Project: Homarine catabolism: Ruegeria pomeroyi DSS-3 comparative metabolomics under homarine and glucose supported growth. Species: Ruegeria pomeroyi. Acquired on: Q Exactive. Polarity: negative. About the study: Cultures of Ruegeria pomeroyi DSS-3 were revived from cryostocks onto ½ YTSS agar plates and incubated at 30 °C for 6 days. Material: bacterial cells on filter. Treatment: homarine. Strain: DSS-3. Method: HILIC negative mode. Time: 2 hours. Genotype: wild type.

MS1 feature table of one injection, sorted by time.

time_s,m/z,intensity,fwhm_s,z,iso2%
365,80.9156,4.4e4,70,-,-
366,87.0188,3.6e4,53,-,-
366,107.0369,3.2e4,6,-,-
367,214.0810,1.0e5,14,-,-
367,140.0616,4.4e4,15,-,-
367,244.0655,4.0e4,13,-,-
367,283.6295,3.7e4,6,-,-
368,119.0603,4.2e4,7,-,-
369,61.0361,8.8e4,9,-,-
369,159.0766,4.3e4,35,-,-
369,82.9597,3.8e4,10,-,-
369,241.2170,3.3e4,42,-,-
370,154.0864,9.0e4,32,-,-
370,238.1276,6.3e4,72,-,-
373,279.0389,6.4e4,22,-,-
373,61.0080,3.4e4,8,-,-
374,140.9853,1.1e5,28,-,-
374,78.9177,4.1e4,16,-,-
374,61.0269,3.7e4,13,-,-
375,306.0579,2.7e5,22,-,-
375,126.0297,3.4e4,6,-,-
375,85.9984,3.2e4,25,-,-
375,118.0035,3.1e4,9,-,-
375,110.0236,3.1e4,10,-,-
377,381.0066,4.6e4,9,-,-
377,128.0091,4.6e4,82,-,-
377,337.3307,3.2e4,19,-,-
378,85.0283,1.4e5,186,-,-
378,162.0777,5.1e4,8,-,-
378,135.0303,3.5e4,7,-,-
379,133.0509,1.4e5,5,-,-
379,98.0234,9.4e4,5,-,-
379,67.0289,5.1e4,26,-,-
379,149.0459,5.1e4,25,-,-
379,84.0272,3.9e4,7,-,-
379,61.0089,3.7e4,8,-,-
379,258.9211,3.6e4,25,-,-
379,129.0596,3.3e4,7,-,-
380,206.1625,4.3e4,44,-,-
380,115.0025,3.8e4,40,-,-
380,307.0616,3.7e4,9,-,-
380,61.0271,3.3e4,5,-,-
381,61.0137,5.1e4,22,-,-
382,76.9868,7.4e4,11,-,-
382,132.0193,3.5e4,8,-,-
382,156.9956,3.2e4,11,-,-
383,161.0458,5.0e4,7,-,-
383,133.0399,3.6e4,7,-,-
383,265.1573,3.3e4,16,-,-
384,157.0113,3.7e4,12,-,-
385,269.2483,3.4e4,7,-,-
387,129.0546,4.5e4,48,-,-
387,116.0342,3.7e4,38,-,-
389,101.0596,1.3e5,151,-,-
389,84.0191,3.9e4,15,-,-
389,162.0777,4.8e4,18,-,-
389,171.1019,3.6e4,9,-,-
389,107.0370,3.4e4,16,-,-
389,160.0619,3.2e4,5,-,-
390,140.0455,4.0e4,24,-,-
390,272.8832,3.7e4,8,-,-
390,123.0189,3.5e4,13,-,-
392,228.9314,3.3e4,7,-,-
392,61.0163,7.5e4,7,-,-
392,61.0265,3.9e4,20,-,-
393,61.0031,8.7e4,23,-,-
393,226.8654,4.6e4,52,-,-
393,61.0259,4.3e4,47,-,-
393,119.0604,3.5e4,15,-,-
393,187.0617,3.4e4,15,-,-
394,152.0456,4.6e4,22,-,-
394,248.0799,3.8e4,29,-,-
394,84.0272,3.6e4,11,-,-
394,204.9128,3.5e4,11,-,-
395,133.0397,5.3e4,9,-,-
395,105.9348,3.8e4,31,-,-
397,61.0166,7.2e4,10,-,-
397,198.0780,4.7e4,25,-,-
397,84.0191,4.7e4,8,-,-
397,85.0395,4.5e4,16,-,-
397,202.0728,3.8e4,13,-,-
397,339.1998,3.7e4,48,-,-
397,228.0695,3.3e4,13,-,-
397,160.0508,3.3e4,14,-,-
397,146.0350,3.1e4,7,-,-
398,170.0817,3.8e4,11,-,-
399,184.0620,3.1e4,13,-,-
400,126.9040,3.2e4,15,-,-
402,115.0057,5.1e4,20,-,-
402,135.9700,4.0e4,11,-,-
402,165.0403,3.1e4,14,-,-
403,313.9311,6.7e4,47,-,-
403,195.9053,3.7e4,27,-,-
405,146.9650,7.2e4,33,-,-
406,119.0338,3.9e4,40,-,-
406,125.8988,3.4e4,19,-,-
407,85.9984,3.4e4,16,-,-
407,114.9337,3.3e4,18,-,-
408,61.0267,3.2e4,9,-,-
409,159.0766,1.1e5,26,-,-
409,139.0505,4.3e4,16,-,-
410,188.9388,5.6e4,32,-,-
410,156.9956,3.3e4,19,-,-
410,88.9869,3.3e4,14,-,-
412,122.0349,2.2e5,4,-,-
412,149.0459,1.3e5,5,-,-
412,189.0774,1.0e5,5,-,-
412,164.0456,8.6e4,8,-,-
412,165.0773,6.3e4,23,-,-
412,123.0189,5.6e4,27,-,-
412,94.0286,5.1e4,12,-,-
412,190.0728,4.9e4,13,-,-
412,72.9919,4.5e4,16,-,-
412,225.0891,4.5e4,11,-,-
412,203.0932,4.2e4,22,-,-
412,126.0298,3.8e4,15,-,-
412,112.0392,3.8e4,36,-,-
412,127.0503,3.5e4,10,-,-
413,228.9317,4.1e4,41,-,-
414,166.9566,3.7e4,19,-,-
414,68.9945,3.7e4,6,-,-
414,204.9126,3.6e4,19,-,-
418,67.0289,7.3e4,17,-,-
419,159.0667,1.2e5,14,-,-
419,216.9214,3.2e4,12,-,-
420,69.0082,7.3e4,27,-,-
420,61.0264,5.9e4,14,-,-
420,98.0348,4.1e4,32,-,-
422,226.8600,3.9e4,13,-,-
422,89.0133,3.7e4,17,-,-
422,78.9177,3.2e4,10,-,-
423,211.2771,3.4e4,6,-,-
424,107.0432,2.2e5,16,-,-
424,118.0399,2.0e5,9,-,-
424,214.0811,1.1e5,14,-,-
424,191.0933,5.5e4,14,-,-
424,187.0618,5.3e4,11,-,-
424,133.0397,5.1e4,22,-,-
425,228.0696,4.4e4,10,-,-
426,164.0345,6.3e4,37,-,-
426,132.0192,3.7e4,14,-,-
428,130.0863,1.2e5,16,-,-
428,76.9868,5.7e4,15,-,-
428,161.0825,5.1e4,20,-,-
428,146.0238,3.6e4,74,-,-
429,121.0509,2.7e5,7,-,-
429,68.0130,2.5e5,14,-,-
429,136.0506,2.4e5,8,-,-
429,134.0350,2.3e5,12,-,-
429,133.0509,2.2e5,11,-,-
429,163.0617,2.1e5,5,-,-
429,148.0507,2.1e5,15,-,-
429,122.0349,1.9e5,5,-,-
429,66.0085,1.8e5,5,-,-
429,110.0348,1.7e5,15,-,-
429,124.0506,1.6e5,5,-,-
429,111.0189,1.4e5,5,-,-
429,95.0239,1.4e5,8,-,-
429,107.0239,1.4e5,13,-,-
429,147.0667,1.3e5,8,-,-
429,150.0664,1.3e5,9,-,-
429,135.0666,1.2e5,4,-,-
429,108.0192,1.2e5,4,-,-
429,97.0395,1.2e5,5,-,-
429,125.0345,1.2e5,9,-,-
429,114.0185,1.2e5,11,-,-
429,72.9919,1.1e5,6,-,-
429,175.0618,1.0e5,9,-,-
429,96.0079,9.9e4,24,-,-
429,140.0455,9.2e4,10,-,-
429,121.0397,7.9e4,7,-,-
429,127.0502,7.8e4,4,-,-
429,113.0345,7.8e4,7,-,-
429,88.9869,7.8e4,7,-,-
429,96.9589,7.4e4,104,-,-
429,137.0346,7.3e4,16,-,-
429,96.0555,6.9e4,28,-,-
429,152.0456,6.7e4,9,-,-
429,87.0188,6.5e4,8,-,-
429,112.0141,6.3e4,11,-,-
429,161.0458,6.3e4,6,-,-
429,138.0299,6.1e4,6,-,-
429,146.0351,5.8e4,24,-,-
429,256.0860,5.3e4,45,-,-
429,126.0298,4.7e4,20,-,-
429,85.9984,4.5e4,5,-,-
429,116.0342,4.0e4,49,-,-
429,151.0505,3.9e4,15,-,-
429,191.0569,3.8e4,7,-,-
429,94.0286,3.7e4,13,-,-
429,115.0025,3.5e4,48,-,-
429,174.0666,3.4e4,8,-,-
429,74.9926,3.3e4,9,-,-
429,134.0462,3.2e4,16,-,-
429,104.0242,3.2e4,10,-,-
429,157.0862,3.1e4,21,-,-
430,146.0714,1.1e5,11,-,-
430,203.0931,4.4e4,7,-,-
431,162.9592,4.7e4,82,-,-
432,160.0611,5.3e4,36,-,-
432,234.9323,5.1e4,22,-,-
432,155.0089,3.4e4,10,-,-
432,164.0821,3.4e4,29,-,-
433,130.0400,2.7e5,8,-,-
433,131.0353,2.5e5,12,-,-
433,171.0668,2.4e5,13,-,-
433,118.0399,2.1e5,6,-,-
433,157.0511,1.9e5,15,-,-
433,172.0620,1.0e5,5,-,-
433,90.0086,9.7e4,6,-,-
433,216.0888,6.7e4,10,-,-
433,119.0604,6.5e4,8,-,-
433,202.0729,6.3e4,12,-,-
433,116.0243,6.2e4,5,-,-
433,174.0776,5.9e4,14,-,-
433,210.0782,5.6e4,13,-,-
433,183.0668,5.4e4,9,-,-
433,185.0823,5.4e4,30,-,-
433,184.0620,5.3e4,21,-,-
433,133.0590,5.2e4,55,-,-
433,156.0559,4.8e4,12,-,-
433,135.0554,4.6e4,15,-,-
433,160.0508,4.3e4,13,-,-
433,195.9054,3.5e4,49,-,-
435,61.0165,5.4e4,6,-,-
435,79.9561,4.9e4,28,-,-
437,159.0290,1.4e5,19,-,-
437,95.9830,7.3e4,18,-,-
438,136.0394,4.3e4,15,-,-
438,125.8989,3.7e4,27,-,-
438,61.0262,3.2e4,11,-,-
439,128.9928,6.5e4,22,-,-
440,150.0300,4.2e4,19,-,-
441,108.0192,1.2e5,4,-,-
441,302.0007,7.4e4,12,-,-
441,113.0345,5.2e4,33,-,-
441,225.0891,4.1e4,6,-,-
441,84.9895,4.0e4,33,-,-
441,203.0932,3.1e4,7,-,-
442,150.0163,6.1e4,26,-,-
443,124.9903,8.7e4,21,-,-
445,226.8568,3.8e4,27,-,-
445,248.0802,3.7e4,5,-,-
445,300.9632,3.7e4,18,-,-
446,61.0166,5.0e4,10,-,-
446,76.0109,4.7e4,31,-,-
448,176.0560,4.8e4,21,-,-
448,61.0082,3.3e4,9,-,-
449,206.0465,5.6e4,95,-,-
449,108.0385,3.9e4,35,-,-
450,115.0327,7.0e4,13,-,-
450,272.8834,3.8e4,28,-,-
450,162.0413,1.3e5,14,-,-
450,134.9720,3.7e4,10,-,-
450,61.0259,3.6e4,25,-,-
452,151.0617,2.9e5,17,-,-
452,188.0924,6.4e4,63,-,-
452,201.0773,4.5e4,22,-,-
452,111.0188,6.8e4,22,-,-
452,325.0279,4.9e4,17,-,-
452,61.0166,4.4e4,10,-,-
452,144.9745,3.2e4,15,-,-
453,123.0189,4.5e4,29,-,-
453,114.9339,3.3e4,15,-,-
454,214.0813,1.0e5,7,-,-
454,170.9961,7.4e4,36,-,-
454,61.0137,5.3e4,26,-,-
454,161.0824,4.7e4,21,-,-
454,135.0554,4.4e4,25,-,-
454,107.0371,4.1e4,58,-,-
454,89.0133,3.9e4,10,-,-
454,178.9962,3.7e4,17,-,-
454,183.0670,3.5e4,10,-,-
455,120.0556,2.3e5,19,-,-
455,131.0834,1.7e5,17,-,-
455,131.0353,1.7e5,14,-,-
455,123.0553,1.5e5,24,-,-
455,162.0665,8.7e4,15,-,-
455,162.0777,6.1e4,19,-,-
455,190.0728,6.0e4,17,-,-
455,200.0937,5.1e4,13,-,-
455,105.9348,4.2e4,35,-,-
455,160.0508,4.1e4,23,-,-
455,185.0823,4.0e4,21,-,-
455,210.0782,3.9e4,7,-,-
455,184.0621,3.5e4,12,-,-
455,156.0558,3.4e4,8,-,-
456,116.0242,4.7e4,18,-,-
456,85.0395,4.7e4,16,-,-
456,119.0158,3.6e4,8,-,-
457,95.9749,7.9e4,39,-,-
457,234.9213,4.5e4,14,-,-
457,87.0188,4.5e4,28,-,-
457,146.0238,4.4e4,34,-,-
457,82.9598,3.4e4,14,-,-
458,123.9010,1.0e5,16,-,-
458,96.9836,8.8e4,34,-,-
459,90.0086,5.6e4,23,-,-
459,61.0047,4.7e4,27,-,-
459,71.0126,4.4e4,19,-,-
459,140.0456,4.2e4,14,-,-
459,76.0109,3.7e4,13,-,-
459,72.9919,3.4e4,8,-,-
459,146.0452,3.3e4,17,-,-
461,155.9460,9.9e4,26,-,-
461,256.0859,3.8e4,8,-,-
462,156.9432,7.5e4,15,-,-
462,208.9342,4.7e4,25,-,-
462,187.0972,3.5e4,40,-,-
463,172.0621,7.1e4,23,-,-
463,165.0774,6.1e4,22,-,-
463,61.0149,5.2e4,22,-,-
463,183.0670,4.7e4,8,-,-
463,164.0821,4.0e4,11,-,-
464,165.0185,1.3e5,38,-,-
464,174.9540,1.8e5,32,-,-
464,235.9534,1.2e5,34,-,-
464,80.0106,6.3e4,79,-,-
465,232.9244,2.7e5,28,-,-
465,122.0844,5.4e4,14,-,-
465,134.9721,4.5e4,9,-,-
466,173.9567,2.3e5,34,-,-
466,194.9393,1.4e5,99,-,-
466,121.0284,9.1e4,79,-,-
466,310.9022,8.8e4,29,-,-
466,292.8916,7.9e4,26,-,-
467,184.0852,6.9e4,15,-,-
467,250.1448,3.3e4,9,-,-
468,102.0549,1.3e5,163,-,-
468,233.9241,5.0e4,16,-,-
468,122.9665,5.0e4,26,-,-
468,88.9869,3.4e4,18,-,-
468,166.9565,3.3e4,19,-,-
469,134.0462,3.8e4,17,-,-
470,174.9613,4.6e4,25,-,-
470,116.0342,4.0e4,6,-,-
471,146.0714,1.1e5,6,-,-
471,94.0286,5.6e4,9,-,-
471,133.0396,4.9e4,13,-,-
471,234.9322,3.9e4,27,-,-
472,92.0242,3.0e5,9,-,-
472,105.0446,2.5e5,10,-,-
472,123.0553,2.2e5,8,-,-
472,163.0617,2.2e5,6,-,-
472,159.0667,1.9e5,8,-,-
472,124.0506,1.7e5,6,-,-
472,147.0667,1.6e5,4,-,-
472,66.0085,1.6e5,5,-,-
472,173.0824,1.0e5,21,-,-
472,93.0082,1.0e5,11,-,-
472,198.0780,9.9e4,15,-,-
472,76.9868,9.5e4,5,-,-
472,177.0774,9.4e4,10,-,-
472,144.0557,9.1e4,6,-,-
472,172.0621,7.9e4,11,-,-
472,67.0289,7.4e4,37,-,-
472,161.0825,6.3e4,6,-,-
472,173.0459,6.1e4,35,-,-
472,90.0085,5.7e4,14,-,-
472,135.0302,5.7e4,13,-,-
472,149.0459,5.4e4,9,-,-
472,61.0163,5.4e4,6,-,-
472,216.0886,5.1e4,9,-,-
472,191.0933,4.9e4,15,-,-
472,190.0727,4.9e4,6,-,-
472,225.0890,4.8e4,28,-,-
472,210.0783,4.5e4,7,-,-
472,138.0299,4.2e4,7,-,-
472,185.0820,3.3e4,6,-,-
473,100.9844,1.2e5,166,-,-
473,138.0187,6.8e4,26,-,-
474,267.0736,1.8e5,19,-,-
474,73.0283,1.6e5,165,-,-
474,157.0114,3.7e4,19,-,-
476,74.9926,4.1e4,17,-,-
477,410.8365,9.9e4,7,-,-
477,276.8640,4.3e4,7,-,-
478,61.0169,6.9e4,10,-,-
478,408.8389,6.3e4,8,-,-
478,165.8936,3.1e4,8,-,-
479,202.0729,4.1e4,18,-,-
479,374.1160,3.7e4,8,-,-
480,290.0069,4.3e4,9,-,-
480,146.0238,3.6e4,9,-,-
480,214.0803,1.3e5,97,-,-
480,116.0243,4.3e4,16,-,-
480,133.0590,3.6e4,7,-,-
481,78.9657,9.0e4,95,-,-
481,187.0619,6.6e4,10,-,-
481,171.8469,5.7e4,8,-,-
481,165.0773,5.3e4,12,-,-
481,76.0109,4.2e4,7,-,-
482,61.1154,1.8e5,42,-,-
484,220.7665,9.6e4,44,-,-
484,63.9994,6.9e4,45,-,-
484,372.1180,4.0e4,16,-,-
484,107.0370,3.9e4,8,-,-
485,158.8441,7.3e4,16,-,-
485,117.0181,5.8e4,19,-,-
486,174.9060,1.1e5,25,-,-
